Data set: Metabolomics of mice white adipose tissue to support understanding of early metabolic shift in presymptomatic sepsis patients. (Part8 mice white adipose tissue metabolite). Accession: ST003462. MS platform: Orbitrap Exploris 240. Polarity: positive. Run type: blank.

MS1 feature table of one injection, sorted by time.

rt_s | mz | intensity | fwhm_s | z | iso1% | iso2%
347 | 184.097 | 2.9e4 | 17 | - | - | -
347 | 145.954 | 2.6e4 | 29 | - | - | -
347 | 673.298 | 2.6e4 | 4 | 2 | 119 | -
347 | 400.801 | 2.1e4 | 21 | - | - | -
348 | 114.066 | 8.6e4 | 49 | - | - | -
348 | 286.186 | 5.3e4 | 5 | - | - | -
348 | 291.142 | 4.2e4 | 4 | - | - | -
348 | 220.118 | 3.6e4 | 6 | - | - | -
348 | 173.165 | 3.6e4 | 4 | - | - | -
348 | 122.974 | 3.0e4 | 60 | - | - | -
348 | 225.160 | 2.1e4 | 6 | - | - | -
349 | 94.065 | 2.1e4 | 35 | - | - | -
350 | 206.139 | 1.8e5 | 5 | - | - | -
350 | 202.107 | 2.9e4 | 22 | - | - | -
351 | 165.112 | 7.3e4 | 6 | - | - | -
351 | 181.072 | 4.7e4 | 5 | - | - | -
351 | 171.169 | 3.3e4 | 53 | - | - | -
351 | 271.871 | 2.1e4 | 8 | - | - | -
351 | 228.121 | 2.0e4 | 4 | - | - | -
352 | 252.144 | 5.9e4 | 85 | - | - | -
352 | 199.108 | 2.3e4 | 6 | - | - | -
353 | 252.109 | 1.6e5 | 4 | - | - | -
353 | 75.100 | 2.3e4 | 31 | - | - | -
354 | 312.181 | 3.8e4 | 3 | - | - | -
355 | 269.159 | 3.6e5 | 4 | 1 | 11 | -
355 | 270.155 | 1.6e5 | 3 | - | - | -
355 | 235.118 | 4.3e4 | 7 | - | - | -
355 | 207.123 | 4.1e4 | 3 | - | - | -
355 | 103.039 | 2.6e4 | 5 | - | - | -
356 | 159.102 | 3.3e5 | 4 | - | - | -
356 | 258.170 | 1.9e5 | 3 | - | - | -
356 | 243.195 | 3.6e4 | 78 | - | - | -
356 | 199.094 | 3.5e4 | 4 | - | - | -
356 | 155.070 | 2.2e4 | 32 | - | - | -
357 | 95.060 | 1.5e5 | 5 | - | - | -
357 | 71.049 | 7.2e4 | 4 | - | - | -
357 | 142.086 | 4.6e4 | 79 | - | - | -
357 | 194.139 | 4.2e4 | 3 | - | - | -
357 | 160.097 | 2.2e4 | 31 | - | - | -
358 | 344.228 | 3.5e5 | 3 | - | - | -
358 | 336.803 | 2.4e4 | 42 | - | - | -
359 | 199.108 | 8.0e4 | 4 | - | - | -
359 | 167.082 | 2.1e4 | 18 | - | - | -
359 | 183.149 | 1.6e5 | 3 | - | - | -
359 | 165.112 | 1.3e5 | 4 | - | - | -
359 | 103.075 | 6.2e4 | 6 | - | - | -
359 | 122.096 | 3.0e4 | 38 | - | - | -
359 | 370.295 | 2.6e4 | 40 | - | - | -
360 | 133.086 | 3.6e5 | 4 | - | - | -
360 | 177.112 | 1.2e5 | 4 | - | - | -
360 | 261.131 | 1.0e5 | 3 | - | - | -
360 | 104.107 | 2.3e4 | 23 | - | - | -
361 | 186.112 | 9.1e4 | 5 | - | - | -
361 | 168.102 | 6.8e4 | 4 | - | - | -
361 | 195.113 | 5.1e4 | 5 | - | - | -
361 | 142.165 | 3.2e4 | 69 | - | - | -
361 | 336.931 | 2.2e4 | 37 | - | - | -
362 | 96.982 | 2.7e4 | 35 | - | - | -
362 | 266.175 | 2.6e4 | 5 | - | - | -
362 | 355.288 | 2.5e4 | 60 | - | - | -
362 | 420.319 | 2.4e4 | 37 | - | - | -
362 | 269.197 | 6.1e4 | 4 | - | - | -
363 | 313.186 | 3.4e5 | 5 | 1 | 16 | -
363 | 330.212 | 1.5e5 | 5 | 1 | 15 | -
363 | 208.133 | 1.2e5 | 7 | - | - | -
363 | 164.093 | 3.9e4 | 6 | - | - | -
363 | 85.028 | 2.4e4 | 31 | - | - | -
364 | 170.081 | 5.3e4 | 92 | - | - | -
364 | 224.123 | 5.3e4 | 10 | - | - | -
364 | 149.023 | 2.6e4 | 36 | - | - | -
364 | 335.168 | 2.4e4 | 3 | - | - | -
364 | 347.145 | 1.3e5 | 3 | - | - | -
364 | 171.114 | 9.0e4 | 4 | - | - | -
364 | 168.138 | 5.9e4 | 10 | - | - | -
364 | 146.974 | 2.1e4 | 34 | - | - | -
364 | 172.097 | 2.1e4 | 33 | - | - | -
365 | 149.081 | 4.2e4 | 80 | - | - | -
366 | 328.160 | 1.3e5 | 3 | - | - | -
366 | 109.065 | 8.1e4 | 6 | - | - | -
366 | 158.081 | 2.6e4 | 56 | - | - | -
366 | 678.291 | 2.9e5 | 4 | 2 | 69 | -
366 | 135.102 | 2.8e5 | 8 | - | - | -
366 | 157.083 | 1.9e5 | 8 | - | - | -
366 | 152.128 | 6.4e4 | 8 | - | - | -
367 | 222.149 | 3.7e5 | 3 | 1 | 14 | -
367 | 388.254 | 3.0e5 | 3 | - | - | -
367 | 203.139 | 1.7e5 | 6 | - | - | -
367 | 203.091 | 1.1e5 | 3 | - | - | -
367 | 219.123 | 5.2e4 | 8 | - | - | -
367 | 240.144 | 5.0e4 | 3 | - | - | -
367 | 125.107 | 4.8e4 | 8 | - | - | -
367 | 253.216 | 2.6e4 | 61 | - | - | -
368 | 113.096 | 3.9e5 | 5 | 1 | 9 | -
368 | 158.118 | 3.1e5 | 6 | - | - | -
368 | 117.091 | 2.0e5 | 8 | - | - | -
368 | 177.112 | 1.4e5 | 4 | - | - | -
368 | 145.134 | 5.2e4 | 92 | - | - | -
368 | 286.186 | 3.3e4 | 3 | - | - | -
368 | 169.097 | 3.1e4 | 60 | - | - | -
368 | 326.269 | 2.6e4 | 38 | - | - | -
368 | 495.741 | 2.5e4 | 33 | - | - | -
368 | 279.159 | 2.4e4 | 5 | - | - | -
368 | 93.070 | 2.1e4 | 14 | - | - | -
369 | 241.095 | 8.0e4 | 6 | - | - | -
369 | 233.102 | 4.7e4 | 3 | - | - | -
369 | 273.095 | 3.9e4 | 11 | - | - | -
369 | 163.123 | 2.1e4 | 8 | - | - | -
369 | 314.181 | 4.2e5 | 3 | - | - | -
369 | 297.154 | 3.7e5 | 3 | - | - | -
369 | 282.170 | 2.3e5 | 3 | - | - | -
369 | 185.081 | 4.0e4 | 6 | - | - | -
369 | 215.032 | 3.8e4 | 4 | - | - | -
369 | 259.115 | 2.4e4 | 3 | - | - | -
369 | 230.890 | 2.1e4 | 37 | - | - | -
370 | 179.128 | 1.6e5 | 4 | - | - | -
370 | 184.144 | 1.0e5 | 5 | - | - | -
370 | 201.110 | 5.1e4 | 3 | - | - | -
370 | 161.117 | 4.5e4 | 5 | - | - | -
370 | 227.089 | 4.3e4 | 10 | - | - | -
370 | 119.070 | 2.9e4 | 58 | - | - | -
371 | 156.180 | 9.1e4 | 3 | - | - | -
371 | 96.159 | 4.4e4 | 4 | - | - | -
371 | 112.076 | 3.1e4 | 42 | - | - | -
371 | 472.780 | 2.7e4 | 15 | - | - | -
371 | 103.039 | 2.4e4 | 8 | - | - | -
371 | 143.082 | 2.2e4 | 14 | - | - | -
371 | 271.227 | 2.1e4 | 16 | - | - | -
371 | 172.097 | 2.1e4 | 10 | - | - | -
371 | 209.138 | 4.2e5 | 3 | - | - | -
371 | 177.076 | 1.1e5 | 4 | - | - | -
371 | 139.123 | 3.2e4 | 12 | - | - | -
371 | 151.061 | 3.1e4 | 54 | - | - | -
371 | 129.091 | 3.1e4 | 38 | - | - | -
371 | 85.101 | 2.8e4 | 74 | - | - | -
371 | 269.211 | 2.3e4 | 44 | - | - | -
372 | 160.133 | 5.5e4 | 6 | - | - | -
372 | 145.086 | 2.5e4 | 16 | - | - | -
372 | 495.741 | 2.1e4 | 8 | - | - | -
373 | 171.115 | 2.5e5 | 3 | - | - | -
373 | 127.125 | 7.8e4 | 3 | - | - | -
373 | 156.152 | 5.2e4 | 3 | - | - | -
373 | 129.055 | 4.5e4 | 10 | - | - | -
373 | 67.054 | 4.0e4 | 17 | - | - | -
373 | 198.149 | 2.1e4 | 8 | - | - | -
373 | 374.238 | 2.9e5 | 4 | 1 | 12 | -
373 | 357.212 | 1.4e5 | 4 | - | - | -
373 | 190.107 | 3.1e4 | 5 | - | - | -
373 | 121.101 | 2.9e4 | 26 | - | - | -
373 | 137.060 | 2.6e4 | 8 | - | - | -
373 | 499.828 | 2.4e4 | 8 | - | - | -
373 | 151.985 | 2.3e4 | 51 | - | - | -
373 | 192.123 | 2.2e4 | 8 | - | - | -
374 | 432.280 | 1.7e5 | 3 | - | - | -
374 | 314.314 | 2.6e4 | 18 | - | - | -
374 | 100.039 | 2.6e4 | 42 | - | - | -
374 | 114.063 | 2.5e4 | 8 | - | - | -
374 | 85.028 | 2.5e4 | 6 | - | - | -
374 | 179.107 | 2.1e4 | 6 | - | - | -
375 | 264.159 | 3.9e4 | 8 | - | - | -
375 | 172.141 | 2.7e4 | 60 | - | - | -
375 | 372.187 | 2.9e5 | 3 | - | - | -
375 | 233.102 | 3.2e4 | 4 | - | - | -
375 | 163.123 | 2.3e4 | 11 | - | - | -
375 | 125.071 | 2.2e4 | 7 | - | - | -
375 | 237.133 | 2.2e4 | 4 | - | - | -
375 | 142.123 | 2.1e4 | 13 | - | - | -
376 | 187.144 | 1.9e5 | 3 | - | - | -
376 | 170.117 | 1.1e5 | 4 | - | - | -
376 | 438.275 | 3.8e4 | 4 | - | - | -
376 | 197.078 | 2.6e4 | 3 | - | - | -
377 | 209.138 | 3.1e5 | 4 | - | - | -
377 | 157.086 | 6.8e4 | 15 | - | - | -
377 | 517.778 | 5.6e4 | 87 | - | - | -
377 | 149.972 | 4.2e4 | 134 | - | - | -
377 | 206.139 | 2.2e4 | 8 | - | - | -
377 | 232.169 | 3.2e4 | 6 | - | - | -
377 | 70.048 | 2.6e4 | 54 | - | - | -
377 | 470.812 | 2.3e4 | 12 | - | - | -
378 | 122.096 | 3.1e5 | 4 | - | - | -
378 | 330.212 | 2.0e5 | 4 | - | - | -
378 | 183.050 | 1.1e5 | 6 | - | - | -
378 | 197.066 | 1.1e5 | 7 | - | - | -
378 | 263.149 | 6.1e4 | 4 | - | - | -
378 | 191.017 | 5.8e4 | 5 | - | - | -
378 | 165.040 | 5.5e4 | 4 | - | - | -
378 | 481.817 | 3.5e4 | 62 | - | - | -
378 | 94.065 | 3.3e4 | 23 | - | - | -
378 | 179.056 | 2.7e4 | 7 | - | - | -
379 | 227.175 | 3.4e5 | 5 | 1 | 15 | -
379 | 341.181 | 1.2e5 | 3 | - | - | -
379 | 231.170 | 9.7e4 | 3 | - | - | -
379 | 167.082 | 2.4e4 | 23 | - | - | -
379 | 271.227 | 2.2e4 | 18 | - | - | -
379 | 214.144 | 2.1e4 | 7 | - | - | -
380 | 130.159 | 4.0e5 | 2 | - | - | -
380 | 169.086 | 3.0e5 | 5 | - | - | -
380 | 199.144 | 1.4e5 | 4 | - | - | -
380 | 204.123 | 1.2e5 | 4 | - | - | -
380 | 109.065 | 1.0e5 | 5 | - | - | -
380 | 266.148 | 1.0e5 | 4 | - | - | -
380 | 244.166 | 6.4e4 | 4 | - | - | -
380 | 173.081 | 2.8e4 | 8 | - | - | -
380 | 127.039 | 2.1e4 | 6 | - | - | -
380 | 199.108 | 2.1e4 | 5 | - | - | -
380 | 183.102 | 3.8e5 | 5 | 1 | 10 | -
380 | 284.170 | 9.8e4 | 3 | - | - | -
380 | 152.020 | 9.0e4 | 4 | - | - | -
380 | 267.144 | 7.8e4 | 3 | - | - | -
380 | 219.123 | 2.5e4 | 17 | - | - | -
381 | 418.265 | 3.0e5 | 4 | 1 | 17 | -
381 | 172.133 | 1.8e5 | 5 | - | - | -
381 | 140.107 | 3.4e4 | 14 | - | - | -
381 | 139.050 | 2.9e4 | 56 | - | - | -
381 | 204.089 | 2.5e4 | 8 | - | - | -
381 | 100.039 | 2.4e4 | 13 | - | - | -
381 | 103.039 | 2.3e4 | 6 | - | - | -
381 | 370.295 | 2.2e4 | 8 | - | - | -
382 | 239.137 | 2.3e5 | 4 | - | - | -
382 | 112.112 | 5.7e4 | 6 | - | - | -
382 | 342.170 | 5.6e4 | 4 | - | - | -
382 | 401.238 | 3.8e4 | 4 | - | - | -
382 | 163.039 | 2.6e4 | 14 | - | - | -
382 | 205.047 | 2.5e4 | 20 | - | - | -
382 | 154.086 | 2.2e4 | 11 | - | - | -
382 | 243.170 | 2.1e4 | 5 | - | - | -
382 | 225.110 | 1.2e5 | 10 | - | - | -
382 | 287.081 | 9.3e4 | 3 | - | - | -
382 | 203.128 | 2.6e4 | 4 | - | - | -
382 | 163.112 | 2.6e4 | 23 | - | - | -
382 | 177.993 | 2.1e4 | 14 | - | - | -
383 | 253.164 | 4.3e5 | 4 | - | - | -
383 | 416.213 | 3.4e5 | 3 | - | - | -
383 | 128.131 | 1.1e5 | 4 | - | - | -
383 | 256.263 | 2.2e4 | 16 | - | - | -
384 | 102.091 | 1.3e5 | 43 | - | - | -
384 | 283.213 | 1.2e5 | 4 | - | - | -
384 | 181.086 | 6.2e4 | 4 | - | - | -
384 | 216.123 | 3.6e4 | 22 | - | - | -
384 | 230.890 | 2.3e4 | 9 | - | - | -
385 | 278.233 | 1.6e5 | 4 | - | - | -
385 | 197.128 | 7.7e4 | 4 | - | - | -
385 | 237.133 | 5.6e4 | 4 | - | - | -
385 | 168.138 | 2.8e4 | 6 | - | - | -
385 | 226.134 | 2.1e4 | 11 | - | - | -
385 | 537.203 | 1.3e5 | 3 | - | - | -
385 | 211.144 | 1.1e5 | 6 | - | - | -
385 | 246.206 | 5.2e4 | 4 | - | - | -
385 | 448.275 | 3.7e4 | 4 | - | - | -
385 | 197.078 | 2.1e4 | 5 | - | - | -
386 | 207.099 | 6.7e4 | 4 | - | - | -
386 | 298.186 | 3.3e4 | 4 | - | - | -
386 | 146.060 | 3.2e4 | 6 | - | - | -
386 | 157.083 | 3.0e4 | 12 | - | - | -
387 | 279.134 | 1.6e5 | 4 | - | - | -
387 | 374.239 | 1.6e5 | 4 | - | - | -
387 | 72.044 | 7.3e4 | 101 | - | - | -
387 | 202.137 | 5.2e4 | 3 | - | - | -
387 | 269.247 | 4.4e4 | 80 | - | - | -
387 | 97.040 | 3.0e4 | 74 | - | - | -
387 | 117.102 | 3.0e4 | 6 | - | - | -
387 | 170.154 | 2.4e4 | 6 | - | - | -
387 | 534.711 | 2.2e4 | 6 | - | - | -
387 | 462.291 | 1.4e5 | 3 | - | - | -
387 | 512.634 | 6.9e4 | 3 | - | - | -
387 | 292.175 | 6.8e4 | 3 | - | - | -
387 | 234.134 | 4.0e4 | 6 | - | - | -
387 | 236.164 | 2.9e4 | 12 | - | - | -
388 | 156.102 | 2.3e5 | 4 | - | - | -
388 | 298.097 | 1.0e5 | 3 | - | - | -
388 | 174.112 | 8.8e4 | 3 | - | - | -
388 | 270.191 | 6.8e4 | 3 | - | - | -
388 | 104.071 | 6.0e4 | 94 | - | - | -
388 | 196.094 | 4.0e4 | 3 | - | - | -
388 | 122.009 | 4.0e4 | 80 | - | - | -
388 | 202.180 | 3.8e4 | 69 | - | - | -
388 | 122.060 | 3.8e4 | 10 | - | - | -
388 | 138.091 | 3.2e4 | 10 | - | - | -
388 | 269.211 | 2.5e4 | 7 | - | - | -
388 | 139.112 | 2.3e4 | 11 | - | - | -
388 | 281.247 | 2.1e4 | 7 | - | - | -
389 | 328.197 | 1.9e5 | 3 | - | - | -
389 | 460.239 | 1.7e5 | 3 | - | - | -
389 | 222.149 | 1.3e5 | 5 | - | - | -
389 | 129.048 | 3.1e4 | 57 | - | - | -
389 | 372.257 | 2.8e4 | 58 | - | - | -
389 | 129.102 | 2.7e4 | 12 | - | - | -
389 | 200.184 | 2.6e4 | 26 | - | - | -
389 | 279.159 | 2.6e4 | 4 | - | - | -
389 | 600.698 | 2.4e4 | 6 | - | - | -
389 | 76.076 | 2.3e4 | 12 | - | - | -
389 | 176.143 | 2.3e4 | 7 | - | - | -
389 | 158.118 | 1.3e5 | 6 | - | - | -
389 | 131.070 | 6.7e4 | 95 | - | - | -
389 | 180.100 | 6.3e4 | 5 | - | - | -
389 | 103.050 | 5.6e4 | 93 | - | - | -
389 | 189.112 | 5.2e4 | 4 | - | - | -
389 | 125.060 | 5.0e4 | 46 | - | - | -
389 | 212.126 | 2.9e4 | 3 | - | - | -
389 | 206.139 | 2.7e4 | 4 | - | - | -
389 | 118.943 | 2.6e4 | 18 | - | - | -
389 | 257.211 | 2.5e4 | 10 | - | - | -
389 | 499.827 | 2.5e4 | 5 | - | - | -
389 | 269.136 | 2.3e4 | 6 | - | - | -
390 | 179.128 | 8.3e4 | 7 | - | - | -
390 | 218.139 | 8.1e4 | 4 | - | - | -
390 | 198.112 | 3.1e4 | 13 | - | - | -
390 | 182.154 | 2.8e4 | 3 | - | - | -
391 | 191.128 | 6.6e4 | 7 | - | - | -
391 | 209.165 | 5.3e4 | 3 | - | - | -
391 | 145.086 | 3.2e4 | 9 | - | - | -
391 | 80.948 | 2.9e4 | 13 | - | - | -
391 | 420.319 | 2.4e4 | 20 | - | - | -
391 | 230.139 | 2.2e4 | 6 | - | - | -
391 | 121.065 | 2.2e4 | 6 | - | - | -
391 | 192.123 | 2.1e4 | 5 | - | - | -
391 | 131.951 | 2.0e4 | 6 | - | - | -
392 | 114.128 | 7.0e4 | 3 | - | - | -
392 | 185.128 | 2.8e4 | 76 | - | - | -
392 | 178.123 | 2.5e4 | 8 | - | - | -
392 | 262.165 | 2.4e4 | 5 | - | - | -
392 | 314.217 | 1.6e5 | 3 | - | - | -
392 | 297.191 | 1.5e5 | 3 | - | - | -
392 | 160.133 | 1.2e5 | 4 | - | - | -
392 | 673.357 | 1.1e5 | 2 | - | - | -
392 | 182.116 | 5.3e4 | 5 | - | - | -
392 | 191.154 | 3.7e4 | 31 | - | - | -
393 | 195.088 | 2.3e5 | 3 | - | - | -
393 | 418.265 | 1.9e5 | 3 | - | - | -
393 | 213.073 | 1.2e5 | 4 | - | - | -
393 | 173.081 | 4.3e4 | 8 | - | - | -
393 | 290.160 | 3.4e4 | 4 | - | - | -
393 | 130.032 | 2.1e4 | 10 | - | - | -
394 | 372.202 | 4.1e5 | 3 | 1 | 18 | -
394 | 673.275 | 1.9e5 | 3 | 2 | 71 | -
394 | 504.265 | 1.4e5 | 3 | - | - | -
394 | 197.081 | 7.4e4 | 3 | - | - | -
394 | 241.105 | 3.7e4 | 21 | - | - | -
394 | 119.019 | 2.9e4 | 71 | - | - | -
394 | 141.031 | 2.8e4 | 33 | - | - | -
394 | 168.138 | 4.7e4 | 4 | - | - | -
394 | 342.212 | 3.5e4 | 3 | - | - | -
394 | 196.133 | 2.6e4 | 8 | - | - | -
395 | 223.154 | 2.6e5 | 5 | - | - | -
395 | 190.159 | 5.5e4 | 20 | - | - | -
395 | 281.107 | 5.2e4 | 3 | - | - | -
395 | 277.201 | 3.6e4 | 86 | - | - | -
395 | 162.112 | 3.3e4 | 78 | - | - | -
395 | 151.985 | 2.4e4 | 5 | - | - | -
395 | 202.144 | 2.3e4 | 6 | - | - | -
396 | 769.265 | 4.3e5 | 3 | 1 | 39 | 22
396 | 372.223 | 2.4e5 | 3 | - | - | -
396 | 389.129 | 1.2e5 | 3 | 2 | 31 | -
396 | 177.091 | 1.0e5 | 3 | - | - | -
396 | 398.134 | 6.5e4 | 3 | - | - | -
396 | 155.118 | 5.2e4 | 16 | - | - | -
396 | 182.154 | 2.6e4 | 4 | - | - | -
396 | 255.157 | 2.2e4 | 10 | - | - | -
396 | 490.286 | 3.8e5 | 3 | 1 | 22 | -
396 | 312.165 | 9.0e4 | 3 | - | - | -
396 | 230.175 | 6.7e4 | 3 | - | - | -
396 | 98.060 | 3.9e4 | 78 | - | - | -
396 | 132.066 | 3.1e4 | 66 | - | - | -
396 | 326.269 | 2.7e4 | 25 | - | - | -
396 | 188.143 | 2.7e4 | 19 | - | - | -
396 | 158.081 | 2.6e4 | 5 | - | - | -
396 | 171.169 | 2.5e4 | 9 | - | - | -
397 | 225.160 | 2.9e5 | 3 | - | - | -
397 | 209.078 | 4.6e4 | 32 | - | - | -
397 | 152.969 | 3.7e4 | 69 | - | - | -
397 | 245.137 | 3.5e4 | 7 | - | - | -
397 | 267.120 | 3.3e4 | 15 | - | - | -
397 | 181.116 | 2.7e4 | 16 | - | - | -
397 | 151.061 | 2.7e4 | 19 | - | - | -
397 | 172.141 | 2.1e4 | 3 | - | - | -
397 | 119.070 | 2.1e4 | 5 | - | - | -
398 | 187.096 | 2.1e5 | 6 | - | - | -
398 | 111.080 | 1.2e5 | 42 | - | - | -
398 | 363.249 | 1.1e5 | 3 | - | - | -
398 | 151.075 | 6.2e4 | 6 | - | - | -
398 | 230.890 | 3.0e4 | 10 | - | - | -
398 | 270.279 | 2.4e4 | 6 | - | - | -
398 | 358.244 | 1.3e5 | 3 | - | - | -
398 | 462.291 | 1.3e5 | 3 | - | - | -
398 | 314.175 | 1.2e5 | 3 | - | - | -
398 | 548.291 | 8.9e4 | 3 | - | - | -
398 | 136.076 | 7.0e4 | 7 | - | - | -
398 | 355.288 | 2.2e4 | 3 | - | - | -
399 | 334.222 | 3.5e5 | 3 | - | - | -
399 | 262.165 | 3.0e5 | 3 | - | - | -
399 | 212.118 | 1.4e5 | 3 | - | - | -
399 | 284.147 | 5.7e4 | 3 | - | - | -
399 | 230.139 | 4.0e4 | 9 | - | - | -
399 | 422.804 | 3.1e4 | 13 | - | - | -
400 | 160.133 | 1.7e5 | 3 | - | - | -
400 | 201.196 | 1.3e5 | 3 | - | - | -
400 | 350.254 | 1.3e5 | 3 | - | - | -
400 | 142.123 | 1.2e5 | 4 | - | - | -
400 | 97.101 | 8.0e4 | 6 | - | - | -
400 | 182.115 | 6.7e4 | 3 | - | - | -
400 | 162.055 | 3.9e4 | 6 | - | - | -
